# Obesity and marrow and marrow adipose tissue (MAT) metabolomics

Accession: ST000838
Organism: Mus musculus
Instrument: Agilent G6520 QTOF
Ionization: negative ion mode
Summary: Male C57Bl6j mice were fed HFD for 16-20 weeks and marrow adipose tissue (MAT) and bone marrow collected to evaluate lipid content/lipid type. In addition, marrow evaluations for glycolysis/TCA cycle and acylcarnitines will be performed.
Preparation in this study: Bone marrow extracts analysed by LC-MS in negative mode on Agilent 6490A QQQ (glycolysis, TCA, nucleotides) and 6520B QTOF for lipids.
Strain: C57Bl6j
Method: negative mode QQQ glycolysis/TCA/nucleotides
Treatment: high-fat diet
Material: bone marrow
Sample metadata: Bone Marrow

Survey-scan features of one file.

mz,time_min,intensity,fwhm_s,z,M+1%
310.902,0.49,1.5e3,63,-,-
268.902,0.55,1.3e3,75,-,-
621.319,0.62,1.3e3,14,1,41
585.344,0.65,2.3e3,11,1,41
176.045,0.75,1.2e3,44,-,-
339.035,0.89,1.3e3,75,-,-
585.345,1.27,2.4e3,8,-,-
621.322,1.28,1.4e3,9,1,40
134.894,1.45,1.4e3,26,-,-
671.270,1.50,2.1e3,6,1,34
279.234,1.52,3.1e3,17,1,21
536.506,1.52,1.7e3,6,-,-
695.315,1.52,1.7e3,6,1,34
828.582,1.57,1.8e3,8,-,-
415.307,1.57,1.2e3,6,-,-
842.564,1.58,2.9e3,8,-,-
818.557,1.60,3.9e3,5,-,-
802.569,1.62,1.9e3,7,-,-
840.568,1.63,3.9e3,10,1,58
437.268,1.65,1.5e3,7,-,-
578.322,1.67,2.6e3,8,-,-
265.148,1.67,1.5e3,5,-,-
208.935,1.70,4.7e3,8,-,-
249.033,1.70,3.8e3,11,-,-
461.270,1.70,2.9e3,15,-,-
339.036,1.70,1.5e3,7,-,-
345.090,1.70,1.4e3,9,-,-
199.806,1.70,1.4e3,8,-,-
232.926,1.71,5.9e3,8,-,-
286.913,1.71,4.6e3,6,-,-
172.959,1.71,4.3e3,8,-,-
325.021,1.71,2.8e3,7,-,-
210.932,1.71,2.1e3,9,-,-
195.811,1.71,1.8e3,9,-,-
274.053,1.71,1.7e3,9,-,-
162.839,1.71,1.6e3,5,-,-
339.034,1.71,1.4e3,8,-,-
327.019,1.71,1.4e3,9,-,-
579.320,1.71,1.3e3,4,-,-
306.077,1.71,1.3e3,17,-,-
160.842,1.71,1.3e3,7,-,-
528.289,1.71,1.3e3,4,-,-
489.279,1.73,2.3e3,28,-,-
197.808,1.73,2.3e3,8,-,-
503.278,1.73,1.9e3,15,-,-
486.250,1.73,1.5e3,11,-,-
470.255,1.73,1.4e3,24,-,-
154.948,1.73,1.4e3,10,-,-
134.895,1.73,1.2e3,9,-,-
529.286,1.75,2.2e3,30,-,-
515.277,1.75,1.8e3,12,-,-
463.270,1.75,1.6e3,11,-,-
525.256,1.75,1.3e3,7,-,-
467.210,1.76,2.0e3,13,-,-
495.238,1.76,1.6e3,9,-,-
497.247,1.76,1.4e3,24,-,-
541.262,1.76,1.3e3,9,-,-
602.340,1.78,2.5e3,13,-,-
828.584,1.78,1.8e3,3,-,-
469.224,1.78,1.7e3,12,-,-
569.289,1.78,1.5e3,7,-,-
763.581,1.78,1.4e3,5,-,-
501.266,1.78,1.4e3,13,-,-
483.225,1.78,1.3e3,7,-,-
532.304,1.80,5.2e3,33,-,-
531.305,1.80,4.1e3,14,-,-
516.322,1.80,3.6e3,17,-,-
540.367,1.80,2.9e3,22,-,-
542.346,1.80,2.8e3,31,-,-
409.236,1.80,2.7e3,15,-,-
527.265,1.80,2.0e3,19,-,-
517.303,1.80,1.5e3,9,-,-
511.252,1.80,1.5e3,17,-,-
518.315,1.80,1.4e3,20,-,-
578.330,1.81,4.0e3,5,-,-
544.343,1.81,2.1e3,5,-,-
471.239,1.81,1.5e3,10,-,-
528.297,1.81,1.4e3,5,-,-
455.217,1.83,1.6e3,15,-,-
487.284,1.85,3.8e3,24,-,-
517.310,1.85,1.6e3,9,-,-
384.312,1.86,1.5e3,17,-,-
362.279,1.88,1.7e3,18,-,-
513.279,1.88,1.6e3,8,-,-
393.270,1.90,5.8e3,18,-,-
417.316,1.90,5.2e3,11,-,-
671.275,1.90,4.8e3,12,1,38
313.094,1.90,2.5e3,14,-,-
360.265,1.90,1.7e3,18,-,-
594.510,1.90,1.7e3,15,-,-
503.284,1.90,1.7e3,13,-,-
695.317,1.91,5.4e3,15,1,40
776.578,1.91,3.9e3,12,-,-
904.275,1.91,3.4e3,13,1,36
770.560,1.91,3.3e3,12,-,-
541.367,1.91,2.8e3,20,-,-
461.280,1.91,2.5e3,13,-,-
767.252,1.91,2.3e3,14,1,40
446.374,1.91,2.2e3,15,-,-
603.351,1.91,2.2e3,6,-,-
566.380,1.91,1.9e3,21,-,-
421.164,1.91,1.7e3,7,-,-
390.272,1.91,1.7e3,14,-,-
473.265,1.91,1.6e3,7,-,-
501.279,1.91,1.5e3,12,-,-
676.513,1.91,1.5e3,12,-,-
599.511,1.91,1.4e3,18,-,-
553.305,1.91,1.4e3,15,-,-
425.194,1.91,1.3e3,16,-,-
814.557,1.93,5.5e3,12,1,52
742.549,1.93,4.3e3,15,1,44
695.468,1.93,3.9e3,13,1,62
744.570,1.93,3.8e3,14,-,-
892.607,1.93,3.5e3,12,1,55
850.599,1.93,3.1e3,11,1,54
461.362,1.93,2.9e3,14,1,35
890.591,1.93,2.5e3,13,1,50
824.580,1.93,2.5e3,13,-,-
707.503,1.93,2.4e3,13,1,66
747.510,1.93,2.3e3,14,-,-
836.550,1.93,2.2e3,13,1,57
848.603,1.93,2.1e3,7,-,-
888.579,1.93,2.1e3,12,1,59
748.523,1.93,2.1e3,13,-,-
307.192,1.93,2.0e3,17,-,-
800.575,1.93,2.0e3,12,-,-
667.327,1.93,1.8e3,8,-,-
716.533,1.93,1.6e3,12,-,-
515.316,1.93,1.6e3,7,-,-
729.530,1.93,1.6e3,14,-,-
588.479,1.93,1.5e3,19,-,-
1066.328,1.93,1.5e3,9,-,-
580.170,1.93,1.3e3,13,-,-
689.537,1.93,1.3e3,6,-,-
878.619,1.93,1.2e3,5,-,-
719.511,1.93,1.2e3,9,-,-
241.216,1.93,1.2e3,17,-,-
723.504,1.95,5.6e3,13,-,-
758.572,1.95,5.1e3,13,1,51
756.554,1.95,5.0e3,13,1,51
721.485,1.95,4.8e3,13,-,-
812.549,1.95,4.6e3,13,1,43
788.543,1.95,4.5e3,14,-,-
838.561,1.95,4.4e3,12,1,55
534.492,1.95,3.5e3,12,1,40
724.525,1.95,3.3e3,13,-,-
728.538,1.95,3.0e3,13,-,-
659.503,1.95,2.5e3,13,1,42
789.558,1.95,2.4e3,11,-,-
709.512,1.95,2.3e3,11,-,-
784.582,1.95,2.3e3,13,1,55
581.353,1.95,2.2e3,11,-,-
777.569,1.95,2.2e3,12,-,-
643.491,1.95,2.1e3,17,-,-
584.360,1.95,2.1e3,31,-,-
751.507,1.95,2.1e3,9,-,-
894.617,1.95,1.9e3,11,1,57
742.222,1.95,1.5e3,12,-,-
647.468,1.95,1.5e3,13,-,-
876.610,1.95,1.5e3,6,-,-
620.597,1.95,1.5e3,9,-,-
645.464,1.95,1.5e3,12,-,-
862.564,1.95,1.4e3,7,-,-
418.329,1.95,1.3e3,13,-,-
625.461,1.95,1.3e3,12,-,-
619.478,1.95,1.2e3,8,-,-
445.370,1.96,6.3e3,13,-,-
685.515,1.96,4.1e3,10,1,48
725.512,1.96,4.0e3,13,-,-
726.544,1.96,3.7e3,9,-,-
734.536,1.96,3.5e3,15,1,71
808.590,1.96,3.5e3,17,1,50
701.539,1.96,3.4e3,11,1,65
227.202,1.96,3.3e3,14,-,-
564.538,1.96,3.2e3,12,1,45
651.481,1.96,3.1e3,13,-,-
309.223,1.96,2.8e3,13,-,-
677.503,1.96,2.5e3,11,-,-
327.223,1.96,2.5e3,11,-,-
733.526,1.96,2.5e3,12,-,-
753.512,1.96,2.4e3,10,-,-
732.533,1.96,2.4e3,14,-,-
745.559,1.96,2.3e3,14,-,-
749.517,1.96,2.3e3,13,-,-
755.529,1.96,2.3e3,11,-,-
798.566,1.96,2.2e3,13,-,-
564.348,1.96,2.0e3,14,-,-
810.542,1.96,2.0e3,14,-,-
704.587,1.96,1.9e3,13,-,-
629.489,1.96,1.8e3,13,-,-
774.559,1.96,1.7e3,13,-,-
419.243,1.96,1.6e3,14,-,-
711.499,1.96,1.6e3,13,-,-
373.056,1.96,1.6e3,19,-,-
906.274,1.96,1.5e3,13,-,-
401.222,1.96,1.5e3,10,-,-
307.263,1.96,1.5e3,12,-,-
544.338,1.96,1.4e3,20,-,-
631.488,1.96,1.4e3,10,-,-
642.581,1.96,1.3e3,8,-,-
